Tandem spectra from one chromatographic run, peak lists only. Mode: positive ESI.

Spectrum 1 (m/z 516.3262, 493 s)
309.2784 (3)
310.2825 (1)
516.3258 (100)

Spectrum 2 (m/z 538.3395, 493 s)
200.9516 (4)
216.9233 (1)
226.9487 (1)
309.2752 (2)
310.2831 (1)
311.2896 (1)
538.3398 (100)

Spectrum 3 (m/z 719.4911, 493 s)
719.4915 (100)

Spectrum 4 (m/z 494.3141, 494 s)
309.2787 (4)
310.2826 (1)
494.3130 (100)

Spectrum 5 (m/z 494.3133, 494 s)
81.0706 (1)
309.2788 (2)
310.2773 (1)
494.3123 (100)

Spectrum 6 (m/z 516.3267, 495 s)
128.9522 (4)
149.1334 (2)
516.3248 (100)

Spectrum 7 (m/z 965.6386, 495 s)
158.9664 (1)
200.9556 (1)
226.9509 (1)
309.2784 (1)
310.2835 (1)
965.6375 (100)

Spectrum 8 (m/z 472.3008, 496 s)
200.9517 (5)
309.2833 (3)
472.2988 (100)

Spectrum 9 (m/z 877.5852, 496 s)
877.5855 (100)

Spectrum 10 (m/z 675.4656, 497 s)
158.9629 (5)
200.9509 (43)
216.9212 (4)
226.9493 (6)
672.4288 (12)
672.9429 (10)
673.4357 (6)
675.4648 (100)

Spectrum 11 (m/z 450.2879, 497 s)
450.2845 (100)
450.7864 (50)

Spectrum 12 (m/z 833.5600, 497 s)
833.5601 (100)

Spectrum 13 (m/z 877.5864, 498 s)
875.5575 (1)
877.5860 (100)

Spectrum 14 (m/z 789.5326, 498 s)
789.5333 (100)

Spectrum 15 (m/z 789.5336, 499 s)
789.5336 (100)

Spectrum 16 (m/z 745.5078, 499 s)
745.5075 (100)

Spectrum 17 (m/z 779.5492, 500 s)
90.9783 (4)
147.1169 (3)
164.9238 (3)
200.9530 (8)
216.9256 (4)
226.9512 (6)
232.9131 (3)
307.2655 (3)
309.2770 (18)
401.3032 (13)
511.2854 (4)
708.4603 (3)
754.1238 (6)
754.4666 (5)
776.4857 (4)
776.5646 (4)
776.9820 (3)
777.5093 (5)
779.5480 (100)

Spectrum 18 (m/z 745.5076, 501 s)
745.5078 (100)

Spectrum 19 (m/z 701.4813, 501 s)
701.4811 (100)

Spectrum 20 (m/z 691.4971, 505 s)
158.9643 (62)
200.9488 (21)
216.9224 (29)
226.9536 (85)
307.2641 (58)
352.9018 (15)
688.4146 (26)
688.4839 (20)
689.4137 (17)
689.4810 (25)
689.9431 (15)
691.4944 (100)

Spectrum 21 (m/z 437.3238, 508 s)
128.9542 (5)
435.3080 (28)
437.3231 (100)

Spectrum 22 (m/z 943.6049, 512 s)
90.9767 (3)
158.9638 (4)
200.9547 (3)
216.9230 (4)
226.9515 (11)
227.1988 (3)
307.2658 (8)
336.9248 (5)
396.8886 (3)
420.8895 (3)
941.6505 (3)
943.6063 (100)

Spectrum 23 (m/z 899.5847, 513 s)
90.9759 (2)
158.9600 (2)
200.9571 (1)
226.9514 (9)
307.2634 (6)
308.2656 (1)
352.9040 (3)
420.8909 (3)
426.8497 (1)
853.5582 (1)
863.5636 (1)
896.5401 (2)
896.9136 (1)
899.5803 (100)

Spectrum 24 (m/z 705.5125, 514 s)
128.9528 (1)
158.9641 (2)
174.9527 (1)
190.9233 (1)
226.9521 (3)
232.9090 (1)
362.9255 (1)
671.4236 (2)
671.9208 (1)
672.4424 (1)
702.4365 (1)
703.4299 (1)
705.5122 (100)

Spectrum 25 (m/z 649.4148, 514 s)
90.9778 (2)
158.9622 (3)
174.9524 (3)
200.9536 (2)
226.9511 (2)
307.2620 (2)
311.2958 (3)
493.3100 (2)
615.4235 (7)
616.4210 (3)
645.8885 (2)
646.4564 (7)
647.4013 (2)
647.4608 (3)
649.4120 (100)

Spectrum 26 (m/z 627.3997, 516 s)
90.9775 (3)
158.9634 (5)
200.9448 (2)
216.9218 (4)
226.9495 (4)
311.2943 (3)
542.0101 (4)
624.0347 (24)
624.3761 (2)
625.0333 (2)
625.3793 (2)
627.3997 (100)

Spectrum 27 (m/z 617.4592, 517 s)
216.9223 (1)
269.9363 (1)
289.9424 (1)
290.9230 (1)
331.9544 (2)
352.9451 (1)
353.9547 (1)
373.9666 (1)
393.9693 (3)
413.9735 (2)
415.9716 (3)
455.9928 (3)
475.9907 (4)
477.9894 (6)
540.0074 (15)
558.0192 (4)
583.3730 (10)
583.8767 (7)
584.3782 (2)
614.3787 (1)
614.8869 (1)
617.4604 (100)

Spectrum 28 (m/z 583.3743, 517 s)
133.0857 (1)
200.9537 (1)
311.2947 (2)
583.3729 (100)

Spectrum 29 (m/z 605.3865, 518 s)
158.9639 (9)
200.9512 (27)
216.9198 (5)
226.9510 (4)
336.9278 (5)
602.3721 (4)
603.4049 (5)
605.3867 (100)

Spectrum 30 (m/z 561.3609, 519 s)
90.9763 (1)
158.9624 (1)
226.9489 (1)
311.2968 (2)
559.1411 (1)
559.5209 (1)
561.3599 (100)

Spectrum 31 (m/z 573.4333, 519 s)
539.3464 (18)
539.8488 (13)
540.3558 (5)
571.3681 (1)
573.4345 (100)

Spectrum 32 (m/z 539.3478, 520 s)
128.9527 (1)
200.9512 (5)
311.2933 (4)
312.3025 (1)
539.3466 (100)

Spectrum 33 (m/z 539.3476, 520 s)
64.9789 (1)
90.9778 (1)
128.9549 (1)
158.9629 (1)
184.8874 (1)
200.9512 (8)
206.8949 (1)
256.2697 (1)
282.2811 (1)
283.2682 (1)
311.2950 (3)
312.2953 (1)
537.3393 (1)
539.3461 (100)

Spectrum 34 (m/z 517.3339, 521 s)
311.2936 (3)
312.2948 (1)
517.3341 (100)

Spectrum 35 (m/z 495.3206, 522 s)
90.9778 (2)
158.9638 (3)
184.8867 (1)
226.9501 (1)
311.2914 (2)
493.3126 (1)
495.3194 (100)

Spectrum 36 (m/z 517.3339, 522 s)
184.8867 (6)
515.3882 (3)
517.3345 (100)

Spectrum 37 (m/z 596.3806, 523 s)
158.9601 (2)
190.9215 (2)
200.9524 (16)
226.9499 (3)
326.8948 (2)
495.3195 (2)
593.3786 (2)
596.3802 (100)

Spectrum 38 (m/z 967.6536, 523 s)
158.9640 (1)
200.9517 (1)
226.9505 (3)
378.9148 (1)
420.8927 (1)
488.8844 (1)
556.8707 (1)
896.5435 (1)
896.8845 (1)
965.6117 (2)
967.6539 (100)

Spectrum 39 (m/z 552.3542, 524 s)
158.9629 (1)
337.3068 (1)
550.6284 (2)
552.3538 (100)

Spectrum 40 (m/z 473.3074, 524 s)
82.9453 (10)
184.8868 (11)
200.9518 (28)
473.3058 (100)

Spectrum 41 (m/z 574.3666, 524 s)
242.8466 (3)
252.8723 (3)
574.3660 (100)

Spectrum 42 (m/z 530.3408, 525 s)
90.9771 (1)
200.9515 (2)
337.3081 (2)
530.3400 (100)

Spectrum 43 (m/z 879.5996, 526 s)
200.9508 (1)
226.9514 (1)
336.9221 (1)
877.5885 (1)
879.5985 (100)

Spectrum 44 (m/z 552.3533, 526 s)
158.9594 (4)
184.8897 (5)
216.9208 (4)
550.6284 (33)
552.3522 (100)

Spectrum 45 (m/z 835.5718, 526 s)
833.5569 (3)
835.5730 (100)

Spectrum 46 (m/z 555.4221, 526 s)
80.9473 (1)
90.9772 (2)
158.9646 (2)
216.9201 (3)
226.9505 (2)
242.8436 (1)
552.3536 (4)
552.8531 (3)
553.2537 (1)
553.3464 (2)
553.8077 (1)
555.4207 (100)

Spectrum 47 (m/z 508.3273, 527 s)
80.9506 (2)
164.9264 (1)
508.3273 (100)

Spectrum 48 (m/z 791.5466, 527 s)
789.5279 (2)
791.5460 (100)

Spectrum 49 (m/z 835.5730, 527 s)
158.9624 (4)
200.9476 (1)
216.9188 (1)
226.9494 (8)
232.9110 (1)
307.2571 (1)
310.9264 (1)
362.9267 (3)
430.9105 (1)
831.5291 (1)
832.5236 (1)
833.0158 (1)
833.5450 (3)
835.5729 (100)

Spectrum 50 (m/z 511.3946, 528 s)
128.9517 (2)
256.2643 (2)
283.2582 (2)
508.3271 (19)
508.8273 (13)
509.3298 (6)
509.8304 (2)
511.3950 (100)

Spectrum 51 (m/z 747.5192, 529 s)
200.9507 (1)
747.5193 (100)

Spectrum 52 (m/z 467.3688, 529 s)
184.8880 (1)
467.3681 (100)

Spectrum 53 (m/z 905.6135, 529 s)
226.9490 (1)
840.5377 (1)
881.8801 (1)
905.6127 (100)

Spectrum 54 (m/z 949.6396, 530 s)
140.0697 (5)
158.9637 (4)
200.9515 (8)
216.9209 (3)
226.9527 (16)
336.9220 (8)
404.9193 (4)
472.9009 (3)
546.8294 (3)
930.5655 (3)
947.6157 (5)
949.6381 (100)

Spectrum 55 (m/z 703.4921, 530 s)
158.9624 (1)
226.9510 (2)
703.4918 (100)

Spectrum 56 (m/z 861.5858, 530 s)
158.9621 (1)
216.9178 (1)
226.9502 (1)
861.5844 (100)

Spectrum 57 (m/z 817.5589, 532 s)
216.9180 (1)
226.9531 (1)
793.4868 (1)
815.5471 (1)
817.5583 (100)

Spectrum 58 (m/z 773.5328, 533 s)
226.9474 (1)
771.5179 (1)
773.5324 (100)

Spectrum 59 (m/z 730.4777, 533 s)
200.9513 (65)
226.9468 (94)
307.2605 (64)
320.8574 (100)
695.9260 (59)
710.1068 (90)
710.4388 (68)
727.4892 (78)
727.9653 (92)
728.4753 (96)

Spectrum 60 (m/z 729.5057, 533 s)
728.9615 (1)
729.5060 (100)

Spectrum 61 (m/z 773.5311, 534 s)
158.9613 (2)
200.9486 (1)
226.9501 (6)
232.9041 (1)
294.8625 (1)
307.2586 (1)
329.2391 (1)
362.8485 (1)
362.9228 (2)
368.8868 (1)
708.4658 (2)
749.4657 (2)
749.7866 (1)
750.1238 (1)
750.4518 (1)
750.7768 (1)
754.1240 (2)
754.4637 (1)
769.7997 (2)
770.5231 (1)
771.5055 (1)
773.5322 (100)

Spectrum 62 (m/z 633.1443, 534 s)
90.9758 (6)
158.9630 (12)
184.8883 (3)
226.8767 (5)
226.9498 (26)
294.8623 (4)
429.3248 (3)
612.3950 (3)
631.4263 (3)
631.4717 (7)
633.1433 (100)

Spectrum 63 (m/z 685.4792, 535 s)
158.9631 (1)
216.9175 (1)
683.4249 (1)
685.4789 (100)

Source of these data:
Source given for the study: Marine Sediment
Mass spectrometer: impact
Extract: 50% methanol
Method: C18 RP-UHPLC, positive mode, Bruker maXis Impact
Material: marine reef sediment
Study: SEED Sediment Samples Dec 2018
Keywords: Marine Sediment, Reef, Soil
